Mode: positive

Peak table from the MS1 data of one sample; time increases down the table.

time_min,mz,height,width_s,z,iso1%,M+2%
10.86,112.260,4.1e0,4,-,-,-
10.87,330.133,4.1e0,6,-,-,-
10.87,493.272,4.1e0,5,-,-,-
10.87,117.961,1.1e1,5,-,-,-
10.87,320.101,5.1e0,3,-,-,-
10.88,171.993,9.1e0,4,-,-,-
10.88,348.141,8.6e0,6,-,-,-
10.89,143.962,2.0e1,4,-,-,-
10.90,477.300,1.2e1,4,-,-,-
10.91,351.153,8.1e0,10,-,-,-
10.91,110.524,6.1e0,2,-,-,-
10.92,184.987,2.1e1,9,-,-,-
10.92,158.007,1.3e1,7,-,-,-
10.92,144.987,4.1e0,4,-,-,-
10.93,186.960,3.7e1,6,-,-,-
10.93,142.961,4.1e0,5,-,-,-
10.93,116.970,3.0e0,6,-,-,-
10.93,114.968,6.2e0,3,-,-,-
10.94,111.525,2.0e1,6,-,-,-
10.95,241.890,1.0e1,3,-,-,-
10.95,171.147,4.1e0,3,-,-,-
10.96,256.916,3.0e0,3,-,-,-
10.97,195.995,2.0e0,5,-,-,-
10.97,413.211,2.0e0,3,-,-,-
10.98,169.982,9.8e0,4,-,-,-
10.98,527.239,2.0e1,5,-,-,-
10.98,558.175,1.7e1,3,-,-,-
10.98,165.987,6.1e0,7,-,-,-
11.00,505.258,3.7e1,3,-,-,-
11.00,127.976,2.0e0,3,-,-,-
11.01,187.173,2.0e0,4,-,-,-
11.02,114.973,8.1e0,6,-,-,-
11.03,282.916,3.0e0,5,-,-,-
11.04,130.970,3.2e1,12,-,-,-
11.04,334.254,2.6e1,4,-,-,-
11.04,140.997,1.3e1,6,-,-,-
11.04,117.942,5.8e0,2,-,-,-
11.04,135.110,4.1e0,4,-,-,-
11.05,115.965,2.1e1,14,-,-,-
11.05,112.517,1.4e1,15,-,-,-
